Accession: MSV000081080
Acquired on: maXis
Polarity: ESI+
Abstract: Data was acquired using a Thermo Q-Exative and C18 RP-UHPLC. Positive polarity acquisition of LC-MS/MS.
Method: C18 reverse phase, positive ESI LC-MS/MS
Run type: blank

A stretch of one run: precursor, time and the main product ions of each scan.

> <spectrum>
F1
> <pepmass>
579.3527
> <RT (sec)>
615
- 132.0031: 11
- 158.9603: 11
- 164.0646: 13
- 184.0333: 10
- 184.8860: 12
- 190.8976: 10
- 227.0864: 16
- 279.0135: 11
- 306.1485: 10
- 315.1884: 12
- 327.2185: 20
- 328.2310: 20
- 371.2399: 9
- 373.2328: 16
- 411.1546: 10
- 413.1875: 15
- 423.1825: 12
- 473.0179: 10
- 488.7726: 10
- 511.4084: 11
- 535.2813: 14
- 579.3509: 100
$$$$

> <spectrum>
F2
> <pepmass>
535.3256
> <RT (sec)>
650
- 118.0861: 12
- 132.1061: 10
- 162.9988: 21
- 193.0077: 10
- 200.1990: 12
- 204.0711: 12
- 221.9841: 12
- 226.9521: 10
- 233.0770: 11
- 255.0521: 12
- 262.8544: 13
- 283.0900: 10
- 283.1803: 10
- 301.0020: 10
- 301.1434: 12
- 323.1444: 11
- 337.0019: 12
- 343.2144: 15
- 354.9865: 13
- 405.1445: 11
- 489.2263: 10
- 535.3235: 100
$$$$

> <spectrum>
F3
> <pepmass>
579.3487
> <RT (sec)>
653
- 131.0047: 14
- 154.9690: 12
- 155.0730: 10
- 165.1615: 11
- 193.0103: 12
- 204.0255: 9
- 221.0007: 10
- 223.1346: 10
- 230.9767: 10
- 251.0137: 15
- 253.0082: 9
- 283.2671: 12
- 285.0666: 10
- 311.2062: 10
- 327.2251: 10
- 341.9206: 10
- 366.7838: 12
- 373.1503: 10
- 373.2369: 18
- 451.3769: 9
- 535.2927: 10
- 579.3501: 100
$$$$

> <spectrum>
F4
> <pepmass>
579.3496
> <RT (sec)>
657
- 111.0417: 10
- 119.0883: 9
- 170.0618: 8
- 184.9734: 10
- 202.0314: 8
- 227.0837: 7
- 255.0585: 7
- 272.1562: 7
- 315.1924: 8
- 327.2271: 26
- 329.2318: 9
- 332.2407: 9
- 343.2235: 10
- 373.2330: 14
- 374.2361: 12
- 377.0506: 9
- 442.2082: 9
- 550.0890: 7
- 569.1013: 8
- 577.3879: 8
- 577.4247: 8
- 579.3477: 100
$$$$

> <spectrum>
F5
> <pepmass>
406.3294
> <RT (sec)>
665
- 65.9670: 70
- 92.0518: 81
- 107.0522: 100
- 114.0493: 87
- 183.1127: 80
- 184.9763: 89
- 206.0071: 87
- 221.0062: 90
- 223.0283: 77
- 227.0183: 71
- 229.0356: 71
- 229.0898: 70
- 249.0465: 76
- 255.3034: 74
- 269.0697: 81
- 296.1658: 76
- 333.1342: 100
- 335.2129: 74
- 341.2123: 74
- 360.1635: 71
- 362.3247: 87
- 383.1519: 79
$$$$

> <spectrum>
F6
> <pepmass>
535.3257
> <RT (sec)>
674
- 116.0043: 14
- 162.9966: 16
- 199.0588: 12
- 206.1582: 11
- 233.0483: 11
- 233.0776: 11
- 255.0618: 11
- 266.0259: 11
- 269.0728: 11
- 287.1216: 15
- 291.7993: 10
- 301.2003: 17
- 313.2124: 13
- 350.2422: 10
- 355.2603: 10
- 373.2392: 10
- 392.1067: 11
- 418.2457: 11
- 419.0551: 12
- 426.7860: 13
- 471.2353: 11
- 535.3229: 100
$$$$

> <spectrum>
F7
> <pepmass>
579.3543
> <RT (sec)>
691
- 150.0956: 9
- 155.0324: 10
- 175.0389: 10
- 189.0920: 11
- 254.0814: 10
- 256.0530: 9
- 273.0720: 11
- 275.0928: 13
- 277.0813: 14
- 327.2215: 16
- 328.2260: 9
- 345.2287: 13
- 373.2246: 11
- 373.2525: 15
- 412.2214: 11
- 413.2068: 11
- 441.2138: 9
- 515.3594: 10
- 527.4156: 9
- 542.1680: 11
- 577.4058: 11
- 579.3475: 100
$$$$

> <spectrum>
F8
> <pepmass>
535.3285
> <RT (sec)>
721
- 135.0060: 10
- 162.0197: 8
- 162.9091: 8
- 163.0020: 30
- 165.0576: 10
- 183.0891: 10
- 193.0113: 8
- 209.8806: 8
- 221.0029: 11
- 234.0760: 8
- 237.0081: 9
- 243.1314: 8
- 306.9963: 8
- 337.0910: 9
- 371.2232: 8
- 373.0094: 9
- 399.2498: 8
- 403.2119: 10
- 406.3156: 8
- 413.0918: 10
- 533.5048: 9
- 535.3259: 100
$$$$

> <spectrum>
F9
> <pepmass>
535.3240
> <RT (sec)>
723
- 90.9774: 9
- 99.9802: 11
- 142.9426: 11
- 146.0731: 12
- 155.0314: 9
- 158.9636: 14
- 161.0592: 10
- 180.0030: 9
- 201.1149: 10
- 205.0212: 9
- 207.0186: 9
- 264.9865: 10
- 276.9266: 11
- 290.0839: 10
- 301.2135: 10
- 327.2294: 12
- 352.1688: 10
- 399.1476: 9
- 423.0902: 10
- 465.1407: 9
- 478.8879: 10
- 535.3238: 100
$$$$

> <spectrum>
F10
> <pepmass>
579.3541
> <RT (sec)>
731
- 111.0399: 12
- 118.9737: 22
- 119.0821: 10
- 158.9617: 10
- 170.0639: 14
- 199.0338: 10
- 214.0333: 12
- 228.9725: 11
- 251.0869: 13
- 254.1708: 10
- 263.8905: 11
- 298.3630: 11
- 305.0584: 11
- 327.2272: 13
- 329.2452: 12
- 331.1417: 12
- 411.1818: 10
- 453.2008: 11
- 467.2743: 11
- 504.2426: 12
- 569.5297: 11
- 579.3536: 100
$$$$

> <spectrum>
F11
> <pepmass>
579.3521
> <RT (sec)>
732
- 72.8935: 10
- 125.0224: 11
- 158.9673: 9
- 193.0095: 9
- 196.0217: 10
- 204.0731: 12
- 221.0013: 10
- 226.9733: 10
- 243.0810: 10
- 300.1924: 9
- 301.1507: 11
- 327.2290: 35
- 373.2326: 13
- 378.0131: 9
- 386.0289: 10
- 393.1231: 10
- 399.2563: 10
- 425.1286: 10
- 438.9626: 9
- 444.1383: 11
- 453.2000: 10
- 579.3546: 100
$$$$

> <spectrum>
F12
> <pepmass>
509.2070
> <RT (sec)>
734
- 90.9754: 19
- 145.0058: 17
- 158.9669: 14
- 231.1012: 15
- 237.0197: 15
- 244.9973: 16
- 256.2636: 29
- 259.1166: 14
- 278.9615: 15
- 318.7998: 20
- 325.2108: 27
- 327.2283: 100
- 343.2220: 18
- 349.2053: 14
- 373.2264: 33
- 374.2410: 16
- 375.0546: 14
- 395.2350: 17
- 440.2842: 14
- 461.2724: 14
- 506.3294: 15
- 507.3226: 27
$$$$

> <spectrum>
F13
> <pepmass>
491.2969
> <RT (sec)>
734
- 90.9773: 14
- 123.9136: 12
- 124.0884: 13
- 144.9866: 11
- 146.9827: 12
- 153.0894: 12
- 158.9694: 19
- 176.9910: 16
- 190.9038: 12
- 211.0278: 12
- 232.1299: 13
- 245.0688: 12
- 254.0503: 14
- 272.0618: 12
- 287.1556: 12
- 299.1223: 12
- 358.0576: 13
- 449.1339: 13
- 449.2182: 12
- 489.3013: 16
- 489.3168: 27
- 491.2975: 100
$$$$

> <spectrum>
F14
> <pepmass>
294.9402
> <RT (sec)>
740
- 90.9776: 24
- 107.0608: 9
- 112.8428: 9
- 115.9650: 67
- 116.9737: 17
- 117.9605: 100
- 118.9696: 9
- 119.9545: 18
- 121.0735: 9
- 123.1186: 9
- 133.9756: 17
- 158.9625: 23
- 165.0935: 11
- 177.1001: 10
- 178.0829: 11
- 179.1430: 10
- 187.0702: 12
- 211.9456: 16
- 233.0311: 10
- 247.9679: 15
- 255.1423: 10
- 264.1142: 13
$$$$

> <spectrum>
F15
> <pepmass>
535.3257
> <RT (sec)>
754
- 90.9756: 9
- 158.9630: 21
- 163.0011: 18
- 164.9528: 9
- 171.0387: 10
- 217.0456: 8
- 255.0575: 12
- 267.8065: 8
- 284.8163: 9
- 301.2119: 18
- 324.1005: 8
- 354.9954: 14
- 399.0548: 9
- 403.0799: 9
- 405.0140: 9
- 418.2266: 8
- 427.3337: 10
- 433.1023: 9
- 435.1526: 9
- 493.2295: 8
- 533.4065: 8
- 535.3253: 100
$$$$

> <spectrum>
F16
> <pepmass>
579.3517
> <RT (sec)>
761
- 121.0974: 10
- 147.9099: 12
- 148.9853: 10
- 155.0316: 11
- 198.9977: 9
- 205.0158: 9
- 234.9252: 10
- 255.0728: 10
- 273.1455: 10
- 276.9899: 10
- 294.0252: 9
- 297.1834: 9
- 299.1917: 10
- 302.1285: 12
- 327.2265: 21
- 336.8535: 9
- 343.2200: 18
- 373.1520: 9
- 373.2326: 11
- 374.2458: 12
- 493.2623: 14
- 579.3539: 100
$$$$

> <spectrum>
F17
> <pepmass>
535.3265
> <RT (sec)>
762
- 125.0650: 13
- 135.0014: 21
- 158.9622: 12
- 159.9714: 10
- 162.9982: 13
- 183.0540: 12
- 189.0491: 11
- 205.0471: 10
- 205.1923: 12
- 210.8002: 10
- 217.0866: 10
- 235.0227: 11
- 247.8688: 12
- 272.9287: 10
- 276.9370: 10
- 306.9542: 12
- 331.0374: 10
- 382.1728: 11
- 388.3418: 10
- 445.2252: 11
- 533.3262: 10
- 535.3290: 100
$$$$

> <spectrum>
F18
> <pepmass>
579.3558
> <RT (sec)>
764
- 156.0382: 10
- 158.9622: 11
- 176.9464: 11
- 205.0415: 10
- 217.0661: 11
- 235.0380: 11
- 244.0403: 12
- 255.0499: 10
- 272.0329: 12
- 277.2150: 12
- 299.1883: 10
- 311.1200: 11
- 327.1893: 17
- 327.2258: 30
- 328.2402: 15
- 373.2370: 15
- 388.2126: 11
- 411.2592: 11
- 415.0697: 10
- 445.2631: 11
- 459.0860: 10
- 579.3542: 100
$$$$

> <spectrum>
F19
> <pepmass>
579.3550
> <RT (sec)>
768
- 90.9850: 12
- 140.0459: 13
- 148.9853: 12
- 174.9974: 11
- 175.0369: 11
- 184.9901: 10
- 253.1072: 10
- 255.0529: 12
- 256.0698: 11
- 257.0793: 10
- 293.2041: 12
- 299.2018: 12
- 327.2222: 31
- 327.2501: 12
- 327.2789: 19
- 338.1754: 12
- 343.2202: 10
- 357.0694: 11
- 373.2303: 22
- 457.9106: 11
- 541.2446: 11
- 579.3558: 100
$$$$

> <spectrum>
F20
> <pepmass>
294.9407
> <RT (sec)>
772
- 115.9630: 100
- 116.9799: 11
- 117.9602: 100
- 118.9630: 10
- 119.9560: 24
- 126.9659: 9
- 133.9746: 30
- 134.9758: 10
- 135.9683: 33
- 139.9825: 13
- 155.1504: 12
- 156.1747: 17
- 158.9664: 30
- 159.9688: 12
- 173.1118: 14
- 203.0847: 13
- 204.9588: 10
- 211.9562: 22
- 213.9370: 11
- 229.9585: 11
- 231.9533: 19
- 266.1238: 10
$$$$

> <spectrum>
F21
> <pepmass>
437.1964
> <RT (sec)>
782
- 122.9840: 14
- 135.0037: 13
- 147.0047: 14
- 158.9622: 15
- 158.9998: 13
- 162.9972: 39
- 201.0925: 15
- 203.0565: 15
- 211.0514: 14
- 250.0081: 18
- 255.0544: 22
- 256.0670: 14
- 299.0233: 15
- 311.1481: 14
- 325.1845: 18
- 325.2115: 14
- 326.2228: 14
- 327.2358: 22
- 373.1829: 14
- 389.1651: 17
- 435.3372: 19
- 437.1949: 100
$$$$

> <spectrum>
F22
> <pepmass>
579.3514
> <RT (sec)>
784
- 90.9736: 9
- 176.0298: 11
- 178.9006: 9
- 183.0619: 9
- 184.8874: 11
- 243.0597: 9
- 253.0382: 9
- 297.9788: 11
- 327.2314: 12
- 328.2339: 21
- 332.1521: 9
- 343.1707: 10
- 347.1803: 9
- 367.0517: 11
- 373.2305: 11
- 398.1615: 9
- 410.9605: 9
- 443.2255: 9
- 455.0564: 9
- 500.1756: 12
- 576.3474: 9
- 579.3519: 100
$$$$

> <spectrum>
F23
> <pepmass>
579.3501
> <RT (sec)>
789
- 58.0895: 13
- 175.0028: 13
- 221.0085: 10
- 230.0601: 10
- 248.0222: 9
- 253.0504: 10
- 261.1081: 12
- 272.9854: 9
- 315.1372: 10
- 327.2313: 12
- 328.2310: 22
- 343.1547: 12
- 356.9006: 9
- 359.3045: 10
- 373.2360: 17
- 387.2925: 9
- 515.0591: 11
- 531.3331: 10
- 533.3558: 10
- 535.2739: 9
- 577.4380: 10
- 579.3530: 100
$$$$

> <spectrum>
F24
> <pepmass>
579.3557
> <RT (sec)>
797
- 99.0405: 15
- 107.9698: 13
- 139.0388: 11
- 184.0696: 12
- 196.9169: 12
- 224.9958: 15
- 249.0034: 11
- 310.1252: 13
- 327.2254: 19
- 328.2281: 11
- 343.2239: 18
- 344.2248: 17
- 359.1618: 10
- 363.1779: 11
- 374.2323: 12
- 443.2101: 14
- 467.2065: 11
- 493.2074: 11
- 493.2427: 11
- 515.0599: 20
- 577.3433: 12
- 579.3557: 100
$$$$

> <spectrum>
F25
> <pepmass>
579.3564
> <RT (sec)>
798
- 135.0013: 8
- 144.9965: 7
- 183.0647: 9
- 213.9697: 7
- 247.0183: 7
- 255.0554: 9
- 257.1328: 7
- 268.9432: 8
- 299.1986: 7
- 315.0879: 8
- 327.2314: 15
- 343.1769: 10
- 356.3263: 7
- 370.2775: 8
- 373.1790: 10
- 375.2274: 7
- 397.2372: 7
- 509.2019: 8
- 533.1954: 8
- 533.2367: 7
- 576.4212: 10
- 579.3542: 100
$$$$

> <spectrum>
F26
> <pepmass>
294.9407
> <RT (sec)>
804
- 74.9378: 15
- 78.9110: 9
- 90.9820: 13
- 97.0641: 15
- 99.9507: 9
- 104.9994: 12
- 114.1297: 10
- 114.9564: 11
- 115.9649: 100
- 116.9719: 16
- 117.9608: 49
- 118.9680: 12
- 119.9565: 32
- 125.9626: 11
- 133.9750: 23
- 137.0532: 10
- 148.9612: 9
- 158.9637: 23
- 162.9954: 11
- 229.9622: 17
- 247.9717: 12
- 254.2832: 16
$$$$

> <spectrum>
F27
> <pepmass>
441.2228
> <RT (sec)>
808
- 90.9787: 12
- 162.9957: 10
- 163.0871: 13
- 234.0826: 10
- 251.0723: 11
- 255.0643: 21
- 265.0750: 11
- 276.0254: 11
- 309.0729: 11
- 314.0944: 10
- 327.2279: 100
- 327.2908: 20
- 328.2317: 20
- 351.2345: 16
- 352.1218: 11
- 373.2328: 23
- 386.2302: 10
- 393.2001: 12
- 395.2171: 11
- 397.2709: 11
- 438.5028: 15
- 439.2171: 10
$$$$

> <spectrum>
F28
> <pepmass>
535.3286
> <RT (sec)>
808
- 101.0740: 12
- 104.9935: 14
- 158.9676: 10
- 163.0019: 17
- 187.0650: 14
- 197.9787: 10
- 221.0063: 10
- 267.0595: 18
- 270.0796: 14
- 271.1555: 11
- 301.2094: 24
- 327.2189: 10
- 335.1527: 11
- 349.2441: 11
- 357.2134: 10
- 392.0695: 10
- 408.7846: 11
- 425.1432: 10
- 491.3469: 11
- 514.2940: 10
- 533.3393: 10
- 535.3317: 100
$$$$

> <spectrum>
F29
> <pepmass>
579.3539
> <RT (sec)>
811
- 107.9676: 10
- 132.9878: 12
- 147.9946: 9
- 184.9011: 11
- 194.0038: 11
- 214.9974: 10
- 236.9896: 9
- 258.1133: 10
- 278.2022: 10
- 299.1436: 11
- 302.2254: 11
- 327.2363: 13
- 328.2356: 14
- 343.2257: 25
- 363.1548: 10
- 374.2397: 10
- 389.1611: 10
- 411.0496: 10
- 411.1463: 11
- 443.1095: 9
- 577.3667: 11
- 579.3521: 100
$$$$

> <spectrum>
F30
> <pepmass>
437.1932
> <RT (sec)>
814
- 125.0249: 11
- 152.9102: 13
- 168.0412: 14
- 170.9970: 13
- 174.0442: 12
- 184.9820: 11
- 231.0653: 11
- 233.0732: 13
- 242.0567: 12
- 258.1195: 11
- 298.9165: 18
- 301.2071: 11
- 309.0964: 11
- 310.1353: 11
- 314.2203: 11
- 325.2098: 19
- 327.2208: 17
- 369.2299: 13
- 388.1553: 11
- 391.2893: 11
- 435.3220: 22
- 437.1975: 100
$$$$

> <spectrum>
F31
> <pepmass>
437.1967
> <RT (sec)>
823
- 90.9813: 10
- 109.1005: 11
- 135.0028: 10
- 149.8213: 10
- 162.9968: 9
- 175.0003: 19
- 187.9220: 9
- 257.0828: 12
- 267.0622: 12
- 287.9485: 9
- 293.0207: 9
- 301.0565: 9
- 301.1358: 9
- 325.2111: 10
- 327.2324: 17
- 327.2650: 11
- 343.2912: 11
- 347.2733: 10
- 367.2046: 10
- 389.2710: 11
- 435.3342: 14
- 437.1939: 100
$$$$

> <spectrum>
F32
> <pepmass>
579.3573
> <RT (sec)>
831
- 90.9796: 22
- 155.0320: 11
- 170.9662: 11
- 183.0705: 9
- 199.0065: 9
- 205.0589: 12
- 267.1406: 13
- 278.1895: 9
- 327.2325: 38
- 332.1313: 12
- 342.2060: 11
- 343.2216: 15
- 344.2280: 9
- 359.0868: 9
- 373.1451: 11
- 373.2285: 28
- 387.1135: 11
- 441.1081: 10
- 445.1758: 14
- 514.2080: 9
- 535.2411: 9
- 579.3572: 100
$$$$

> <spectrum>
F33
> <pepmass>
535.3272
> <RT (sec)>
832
- 144.0171: 13
- 158.9597: 11
- 164.0099: 13
- 165.0248: 14
- 214.0807: 15
- 216.0603: 11
- 217.1048: 13
- 233.0830: 12
- 239.0512: 12
- 273.0411: 13
- 301.0936: 13
- 313.0489: 12
- 327.2333: 13
- 338.0778: 12
- 338.8056: 12
- 351.2382: 12
- 357.1946: 11
- 409.1848: 19
- 411.1997: 11
- 441.3046: 12
- 512.6812: 11
- 535.3298: 100
$$$$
